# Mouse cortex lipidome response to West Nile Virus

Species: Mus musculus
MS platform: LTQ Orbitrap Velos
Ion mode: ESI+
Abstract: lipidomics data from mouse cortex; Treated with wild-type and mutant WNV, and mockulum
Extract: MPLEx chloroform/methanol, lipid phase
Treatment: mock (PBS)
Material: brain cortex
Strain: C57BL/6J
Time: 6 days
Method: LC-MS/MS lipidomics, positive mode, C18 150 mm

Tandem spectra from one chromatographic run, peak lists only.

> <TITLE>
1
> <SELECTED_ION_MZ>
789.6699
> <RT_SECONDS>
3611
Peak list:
184.0393[999], 184.9967[130], 267.1159[41], 524.3304[188], 687.6002[79], 758.1307[67], 771.8790[216]

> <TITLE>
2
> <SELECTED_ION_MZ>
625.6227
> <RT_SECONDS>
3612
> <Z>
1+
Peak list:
159.1877[26], 171.0544[42], 197.1750[47], 203.1179[91], 213.1940[31], 222.0608[32], 262.1859[30], 264.2412[69]
282.0381[99], 286.2667[26], 297.2886[25], 313.3691[51], 314.2716[31], 315.3627[54], 339.2794[733], 341.1999[41]
355.0087[28], 356.0573[51], 359.2865[26], 369.0664[32], 370.1297[170], 401.2353[45], 411.3293[63], 413.5030[24]
503.6606[28], 509.6118[38], 524.6807[39], 535.4430[27], 552.4383[31], 567.4611[999], 568.8377[46], 569.4651[78]
583.4453[31], 589.6711[141], 607.6818[359], 625.6260[614]

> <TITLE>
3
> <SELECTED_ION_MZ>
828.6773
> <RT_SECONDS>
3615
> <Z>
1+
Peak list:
184.1334[102], 185.1323[17], 222.1331[16], 255.9243[14], 340.1132[18], 407.4045[12], 440.5258[21], 484.3650[14]
505.2491[13], 546.5924[16], 564.5966[16], 606.6146[17], 608.6322[16], 642.5269[19], 648.0553[26], 648.8290[36]
651.7670[14], 656.7679[17], 661.6865[15], 665.8364[20], 666.7657[45], 684.6335[19], 685.7030[98], 686.8397[53]
687.6237[398], 688.2842[35], 705.5897[43], 706.2830[14], 724.8345[17], 765.8250[17], 768.6073[37], 769.6395[127]
785.6238[626], 809.0760[49], 810.7196[999], 811.8832[37]

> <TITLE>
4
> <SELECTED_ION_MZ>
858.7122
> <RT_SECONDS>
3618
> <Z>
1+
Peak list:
184.1219[46], 193.2451[142], 208.0233[127], 358.3218[96], 418.1880[84], 499.4292[111], 500.3575[197], 501.1891[112]
602.6901[108], 678.7533[52], 761.7589[122], 771.6816[257], 782.1510[149], 809.0790[83], 840.1151[184], 840.8228[213]
858.7085[999]

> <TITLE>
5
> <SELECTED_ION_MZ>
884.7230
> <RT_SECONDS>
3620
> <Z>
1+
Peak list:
91.9469[38], 109.9269[47], 187.8801[40], 202.8247[51], 252.2668[130], 264.2676[999], 282.2773[79], 369.3805[41]
416.4526[48], 603.5640[48], 628.5994[336], 646.6017[121], 707.2153[51], 782.6207[50], 798.0447[60], 827.4294[47]

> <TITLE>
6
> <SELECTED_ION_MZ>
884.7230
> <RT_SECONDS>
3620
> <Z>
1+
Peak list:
646.6783[115], 664.6962[56], 807.7758[35], 808.6769[999], 809.9630[22], 826.7784[142], 848.8883[13], 849.8112[11]

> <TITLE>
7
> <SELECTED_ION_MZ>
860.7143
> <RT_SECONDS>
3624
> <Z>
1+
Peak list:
183.9622[52], 208.0709[28], 300.2819[12], 446.2055[29], 526.4343[24], 564.6471[17], 603.7228[26], 620.6423[15]
621.8952[31], 623.1384[40], 633.5631[20], 674.3815[20], 675.6678[47], 676.6200[14], 698.7198[42], 705.4619[19]
728.5927[13], 737.8844[24], 772.5012[20], 773.6262[116], 783.9634[108], 784.7687[999], 800.6388[10], 801.7168[27]
802.9163[67], 841.9141[32], 843.4362[21]

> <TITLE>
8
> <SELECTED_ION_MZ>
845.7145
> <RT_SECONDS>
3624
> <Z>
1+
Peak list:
98.9840[14], 104.1067[12], 124.9995[62], 184.0728[999], 185.0764[287], 186.0771[184], 187.0798[19]

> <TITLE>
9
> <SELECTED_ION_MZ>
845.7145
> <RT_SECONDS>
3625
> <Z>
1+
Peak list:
184.0037[999], 185.0742[155], 186.0280[170], 187.0775[57], 271.1688[37], 407.2380[29], 425.4594[94], 427.7699[48]
487.2723[86], 497.3115[111], 506.4432[100], 507.3385[97], 520.4423[151], 580.7802[121], 660.8069[47], 676.3783[75]
705.7069[101], 714.6779[63], 764.6292[100], 765.7882[113], 775.4966[75], 788.4799[164], 790.5399[319], 803.5460[150]

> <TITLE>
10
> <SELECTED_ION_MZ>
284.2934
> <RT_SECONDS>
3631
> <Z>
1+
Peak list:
71.0924[51], 95.0917[91], 99.0992[30], 102.1238[86], 126.0344[61], 128.1002[70], 135.0884[51], 141.8878[59]
143.1456[57], 152.0355[52], 168.1107[45], 171.0872[223], 174.1432[85], 213.1947[124], 225.2754[42], 228.2726[39]
229.2403[137], 238.9594[41], 247.2389[175], 249.2775[403], 266.3052[999]

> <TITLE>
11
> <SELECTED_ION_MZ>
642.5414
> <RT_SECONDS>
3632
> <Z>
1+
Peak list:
131.1016[48], 159.1246[39], 171.1285[60], 250.2274[59], 263.2403[71], 273.3209[63], 276.1980[73], 309.3634[122]
312.3560[81], 313.3785[61], 315.3937[63], 329.3719[41], 330.3139[52], 335.3055[79], 337.1387[43], 338.2864[84]
376.3506[92], 380.3892[47], 385.3832[52], 424.4597[66], 440.8820[46], 472.5065[88], 505.7729[67], 525.4837[40]
559.5727[190], 568.5428[112], 579.6739[836], 584.0394[103], 586.5923[106], 596.6981[54], 597.6039[999], 598.2408[103]
606.4853[112], 612.7434[95], 624.6503[618], 625.5724[201]

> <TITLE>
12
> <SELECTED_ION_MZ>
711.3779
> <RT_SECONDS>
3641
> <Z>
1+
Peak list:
151.0988[12], 319.2716[207], 337.2782[999], 339.9632[262], 354.3753[10], 530.6290[11], 591.6306[28], 613.6616[26]
664.3560[17], 665.4818[168], 666.4918[155], 692.3745[20], 693.0465[29], 694.2512[733], 694.8795[13]

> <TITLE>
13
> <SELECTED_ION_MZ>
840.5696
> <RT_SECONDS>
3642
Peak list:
184.1027[27], 207.9807[65], 482.3975[24], 501.3358[41], 506.2589[36], 514.3668[20], 555.2992[11], 556.6074[31]
557.5739[40], 558.6365[33], 634.6637[12], 635.5882[37], 655.6478[209], 656.6562[98], 657.7472[68], 673.6461[34]
717.5247[53], 724.6246[32], 741.2594[67], 742.6287[18], 753.2731[41], 754.0500[59], 780.8058[327], 781.5311[999]
784.5375[25], 797.5544[129], 821.9871[41], 822.8875[50], 823.9824[62]

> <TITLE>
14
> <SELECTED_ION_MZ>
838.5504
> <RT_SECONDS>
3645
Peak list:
184.0592[16], 631.5928[11], 633.6182[12], 651.8185[11], 652.8766[14], 653.6735[79], 655.6896[178], 656.7336[20]
657.7561[11], 658.6694[21], 740.6622[26], 778.3157[15], 779.5973[999], 780.4595[15], 820.9106[17]

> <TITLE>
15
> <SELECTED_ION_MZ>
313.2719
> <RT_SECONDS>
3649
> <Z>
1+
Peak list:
69.0929[23], 81.0591[150], 95.0919[259], 97.1332[90], 103.1337[19], 109.0725[204], 111.1319[57], 117.0982[13]
123.0123[186], 125.1059[62], 135.0285[10], 137.0571[151], 139.1479[48], 151.0809[89], 153.1362[16], 159.1783[12]
165.1463[55], 173.1268[19], 183.0915[13], 201.1939[13], 205.1063[27], 221.2279[108], 237.2420[12], 239.1879[981]
257.2195[999], 258.2127[11], 295.2126[46], 296.2395[12], 313.2684[718]

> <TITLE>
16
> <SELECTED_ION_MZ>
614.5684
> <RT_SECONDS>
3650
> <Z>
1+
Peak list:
127.0277[10], 146.9429[9], 196.2107[11], 198.8528[10], 250.2521[179], 262.2521[484], 264.2678[79], 265.2695[14]
268.2636[29], 274.2718[9], 280.2624[92], 282.2791[19], 288.8798[10], 614.5637[999]

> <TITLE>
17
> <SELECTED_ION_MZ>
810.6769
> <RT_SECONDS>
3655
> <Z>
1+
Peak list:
130.0475[43], 184.0727[999], 185.0749[107], 218.9797[46], 262.2496[64], 262.7930[43], 263.2533[121], 264.2674[79]
313.9224[52], 336.7786[46], 557.0645[44], 590.5358[61], 606.5486[45], 612.5616[60], 633.5658[61], 695.5516[53]
722.4128[57]

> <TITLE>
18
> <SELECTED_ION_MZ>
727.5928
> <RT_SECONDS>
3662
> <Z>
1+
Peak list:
233.2108[86], 281.2843[124], 291.1226[62], 308.3746[106], 317.2729[93], 334.3409[72], 342.8271[104], 403.3229[72]
414.4233[97], 415.4479[92], 419.5146[64], 448.3415[91], 478.4194[88], 533.5358[112], 540.4471[123], 547.4752[419]
556.3435[113], 564.4390[176], 576.6945[74], 586.5864[240], 611.3759[130], 626.3632[149], 627.4045[76], 629.5753[543]
637.0103[175], 654.7072[167], 655.5199[60], 668.1398[245], 671.3660[142], 673.6364[117], 681.9961[241], 684.7814[147]
692.7119[155], 708.7153[231], 709.6570[999], 710.6451[196]

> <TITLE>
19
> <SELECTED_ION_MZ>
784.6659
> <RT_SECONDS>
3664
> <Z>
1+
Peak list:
101.0129[79], 109.8414[59], 140.1735[59], 146.9809[97], 181.7835[77], 184.0726[999], 185.0741[71], 264.2679[283]
265.2707[101], 282.9309[65], 307.0683[59], 392.3217[84], 397.2929[69], 612.5828[70], 673.5374[59]

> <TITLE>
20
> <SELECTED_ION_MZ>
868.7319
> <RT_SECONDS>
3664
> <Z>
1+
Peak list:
183.9816[148], 612.8562[15], 630.7223[137], 648.6957[110], 792.6951[999], 793.5638[30], 809.7877[63], 810.6996[729]
811.7020[21], 832.8815[15], 833.8015[17], 868.7294[41]

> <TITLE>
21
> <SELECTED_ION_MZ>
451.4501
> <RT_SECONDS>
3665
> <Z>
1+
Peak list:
111.1494[11], 125.1300[10], 149.0931[12], 191.2084[13], 195.2109[14], 209.1623[16], 219.1875[14], 223.1595[11]
237.2823[11], 241.2722[11], 251.2255[13], 265.2793[12], 279.3321[14], 293.3062[14], 361.4039[30], 377.3942[155]
379.3883[35], 397.4176[999], 398.0317[32]

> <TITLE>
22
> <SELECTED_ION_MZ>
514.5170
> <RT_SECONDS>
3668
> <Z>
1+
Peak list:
115.0430[147], 179.1165[30], 180.2017[137], 189.0971[66], 192.1569[120], 199.1156[239], 208.1188[63], 213.1906[126]
220.0223[240], 236.1907[57], 278.1002[97], 281.2719[173], 289.2855[270], 308.3568[106], 318.6777[424], 325.2703[345]
353.3723[222], 359.3586[340], 367.3929[39], 387.3466[256], 405.4460[154], 406.4420[538], 412.2989[187], 437.5227[166]
451.5103[210], 469.4893[381], 478.3890[999], 479.2849[215], 496.5586[860], 497.5032[195]

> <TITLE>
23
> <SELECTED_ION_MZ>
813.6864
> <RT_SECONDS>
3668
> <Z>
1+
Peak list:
183.9827[999], 184.9048[11], 208.0127[81], 296.1161[14], 428.2858[11], 529.3053[24], 531.1949[12], 605.6891[34]
607.3038[16], 628.6293[89], 631.8174[17], 633.7186[23], 640.4662[19], 650.7698[36], 651.7479[33], 654.6663[16]
672.6877[60], 673.4937[27], 715.4645[205], 726.6226[75], 730.8359[20], 735.5527[19], 750.9583[19], 751.7781[14]
753.4811[13], 754.6588[131], 756.5244[15], 785.7489[21], 795.7037[351], 796.6042[21]

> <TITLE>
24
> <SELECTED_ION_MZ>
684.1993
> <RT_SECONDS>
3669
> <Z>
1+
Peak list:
147.0653[12], 149.0445[326], 167.0550[76], 207.0320[16], 209.0110[17], 221.0837[395], 223.0630[62], 225.0423[305]
227.0215[18], 239.0942[189], 266.9977[17], 268.9773[12], 281.0503[121], 285.0088[226], 295.1023[30], 299.0609[154]
324.9858[20], 341.0168[617], 342.9952[21], 344.9765[12], 355.0691[607], 359.0275[999], 400.9837[113], 415.0353[27]
418.9940[65], 429.0877[345], 475.0020[61], 489.0535[20]

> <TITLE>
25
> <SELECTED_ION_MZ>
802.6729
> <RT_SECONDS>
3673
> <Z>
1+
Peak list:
489.2697[34], 640.6423[999], 642.7761[26], 661.6963[253], 664.8606[35], 757.8765[11], 759.5688[167], 760.2179[20]

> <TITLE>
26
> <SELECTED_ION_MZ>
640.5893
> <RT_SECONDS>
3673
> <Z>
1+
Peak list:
95.0853[46], 97.1010[30], 109.1008[28], 111.1165[13], 123.1165[14], 254.2837[35], 266.2836[357], 284.2942[428]
302.3054[23], 338.3402[24], 356.3511[122], 604.6008[119], 622.6115[999]

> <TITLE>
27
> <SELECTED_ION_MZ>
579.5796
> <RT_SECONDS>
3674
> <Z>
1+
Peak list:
123.1003[15], 137.1301[32], 166.9503[14], 179.1036[15], 184.1051[19], 222.2549[14], 223.2173[16], 239.2333[72]
240.1481[117], 241.2509[44], 247.2277[52], 248.2759[39], 265.2306[145], 266.3028[143], 268.2732[15], 281.3119[18]
294.2658[23], 295.2695[906], 296.3147[156], 309.3334[999], 310.3762[200], 313.3110[366], 314.3045[81], 315.3495[24]
321.2744[20], 322.2641[65], 323.2585[75], 327.3046[388], 351.3737[205], 352.3698[23], 423.4484[67], 504.5316[16]
505.6864[57], 507.5851[16], 549.3765[16], 561.6890[152]

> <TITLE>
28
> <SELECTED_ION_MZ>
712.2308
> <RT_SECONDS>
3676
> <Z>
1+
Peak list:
161.1979[190], 184.0994[361], 263.1708[337], 267.2688[293], 293.0485[173], 294.3293[888], 300.2090[181], 322.3589[346]
382.8818[335], 445.2030[186], 476.3798[304], 514.2878[405], 655.5203[580], 670.0486[583], 681.5485[999], 685.6309[687]
695.7432[223]

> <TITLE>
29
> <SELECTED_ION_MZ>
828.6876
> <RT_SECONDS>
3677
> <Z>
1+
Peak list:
124.9994[24], 134.0484[10], 184.0727[999], 185.0762[112], 252.1857[11], 310.6737[11], 320.2742[10], 418.3385[11]
428.3562[11], 481.8232[11], 579.9258[11], 645.4840[11], 648.6302[14], 824.2014[12]

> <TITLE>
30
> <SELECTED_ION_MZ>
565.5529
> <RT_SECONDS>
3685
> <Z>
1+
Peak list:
123.0096[19], 127.1550[93], 137.0103[40], 138.8774[33], 143.0730[28], 155.1666[52], 161.0335[44], 179.0597[59]
195.0988[24], 200.1604[34], 207.0853[80], 221.1613[61], 225.1970[76], 239.2725[37], 249.1979[38], 253.2924[61]
281.3291[999], 299.3648[258], 299.9650[51], 305.2629[72], 340.1005[38], 395.2308[42], 403.0285[30], 423.2728[69]
474.9185[26], 492.4123[46], 493.5382[101], 494.3722[25], 509.2918[117], 510.5881[67], 511.5622[40], 547.4450[74]
548.2526[91], 549.6318[41]

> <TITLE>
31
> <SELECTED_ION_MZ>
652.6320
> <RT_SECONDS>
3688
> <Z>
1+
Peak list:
143.0666[110], 145.0531[89], 154.9933[92], 159.0119[138], 161.1520[85], 167.0312[123], 169.0454[124], 171.1324[96]
173.0725[101], 174.1832[85], 175.1217[85], 183.0935[137], 185.1150[111], 195.0785[85], 197.1098[86], 199.1280[120]
201.0746[157], 210.2260[91], 211.1686[202], 224.1206[107], 239.1930[102], 253.2539[127], 265.1805[114], 267.3099[110]
293.1842[106], 297.2544[86], 311.2837[106], 341.2906[922], 342.2637[999], 367.2457[229], 368.2453[296], 576.6160[92]
594.6257[114], 607.6138[114], 634.6070[622], 635.5158[171]

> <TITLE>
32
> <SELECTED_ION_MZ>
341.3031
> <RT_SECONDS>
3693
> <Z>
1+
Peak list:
83.0765[96], 85.0637[80], 95.1175[182], 103.1140[13], 109.0943[149], 111.1432[124], 116.9994[19], 123.0692[163]
125.1119[57], 137.1333[142], 151.1691[46], 153.1533[29], 165.2132[32], 167.1533[20], 187.1560[13], 193.1886[14]
247.3059[16], 265.3021[23], 267.2619[439], 285.2780[999], 286.1690[20]

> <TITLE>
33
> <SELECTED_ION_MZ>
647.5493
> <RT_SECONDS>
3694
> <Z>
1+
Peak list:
135.1470[16], 189.1372[40], 190.1780[40], 203.1878[121], 204.1584[73], 205.1371[33], 231.2421[28], 259.2358[19]
260.3100[24], 269.2101[129], 270.1166[237], 271.1575[21], 287.2864[352], 288.1833[564], 289.2679[265], 306.3638[44]
323.3803[19], 341.2901[281], 342.3277[475], 343.2947[332], 344.3010[62], 345.3591[17], 361.3222[97], 362.3136[144]
363.3127[91], 385.1909[16], 409.3679[15], 438.5295[17], 452.5338[16], 479.3852[19], 534.6592[20], 535.3699[44]
563.6331[19], 591.5607[26], 629.5415[999], 630.4656[21]

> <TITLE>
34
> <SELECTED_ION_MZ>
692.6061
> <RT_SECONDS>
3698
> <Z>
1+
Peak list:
184.0327[21], 261.2367[21], 337.2572[45], 340.0400[31], 342.3411[41], 367.9545[21], 376.2775[44], 409.2854[48]
422.3899[47], 435.4776[48], 440.4577[29], 443.0937[26], 491.4352[25], 506.2029[25], 551.5375[162], 562.4546[24]
577.4587[56], 584.4894[34], 614.6100[87], 616.6315[32], 620.8159[54], 627.6055[45], 629.7305[28], 632.4396[38]
633.6384[55], 636.5521[35], 647.1562[125], 647.7843[149], 650.3976[28], 656.7523[67], 657.5247[31], 660.6033[42]
673.7031[25], 674.7365[999], 675.5948[144], 676.5704[21]

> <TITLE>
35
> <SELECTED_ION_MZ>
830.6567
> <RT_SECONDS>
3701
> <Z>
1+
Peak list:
184.1242[329], 340.3576[73], 377.3855[72], 383.0833[68], 414.3516[298], 441.3694[130], 442.6574[30], 447.2566[38]
450.2995[47], 506.4127[30], 519.2075[34], 535.5748[33], 562.4747[156], 579.2046[85], 595.2275[172], 604.7415[50]
618.5046[115], 650.7355[54], 668.6652[102], 671.0808[62], 674.3850[77], 689.6877[301], 704.8240[59], 707.6722[118]
729.4440[39], 744.9843[170], 746.1521[113], 770.5814[47], 787.8074[999], 788.5393[94], 812.0365[144], 812.9106[329]

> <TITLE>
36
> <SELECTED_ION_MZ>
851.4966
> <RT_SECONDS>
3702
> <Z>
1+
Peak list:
95.0856[131], 184.0729[999], 203.1767[104], 224.9768[120], 287.2036[93], 304.7611[108], 307.2440[87], 336.9886[103]
353.3352[106], 423.3754[154], 483.1795[103], 489.2224[270], 491.2376[935], 511.2073[672], 557.8120[112], 559.5344[90]
710.6179[204], 765.0434[104]

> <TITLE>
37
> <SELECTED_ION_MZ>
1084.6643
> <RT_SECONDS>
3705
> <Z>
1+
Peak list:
263.1317[77], 308.2251[28], 354.1794[34], 434.2914[83], 449.4326[39], 461.1590[19], 469.2440[42], 474.2018[53]
627.7156[54], 682.6917[40], 698.8240[45], 955.1259[62], 978.7114[130], 997.2534[48], 1004.7217[73], 1010.7626[18]
1011.7446[283], 1029.0568[61], 1037.4840[55], 1040.2134[57], 1040.8815[84], 1067.5712[999]

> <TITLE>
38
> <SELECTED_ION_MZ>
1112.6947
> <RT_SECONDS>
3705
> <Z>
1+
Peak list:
619.1332[15], 675.2058[57], 731.2653[217], 787.3296[609], 843.3904[999], 843.5536[10], 899.4529[617], 955.5153[209]
1011.5806[35]

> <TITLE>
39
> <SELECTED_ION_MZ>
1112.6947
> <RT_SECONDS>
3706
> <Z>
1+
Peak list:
899.5210[65], 955.5471[408], 956.3129[18], 1011.6603[999], 1067.6697[806]

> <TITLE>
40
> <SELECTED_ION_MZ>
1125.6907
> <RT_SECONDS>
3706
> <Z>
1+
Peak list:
471.4359[16], 473.3073[13], 475.4239[24], 477.3567[14], 488.4147[22], 499.3360[26], 501.5356[11], 542.6559[11]
627.7982[13], 633.2530[14], 652.5541[10], 843.5154[41], 868.5813[12], 899.4873[226], 900.4344[26], 955.5135[942]
956.3220[17], 957.8258[12], 1011.6061[999], 1012.4833[57], 1067.7875[362], 1068.6121[35], 1082.7004[13], 1090.2053[11]
1108.0353[46], 1109.6627[18]
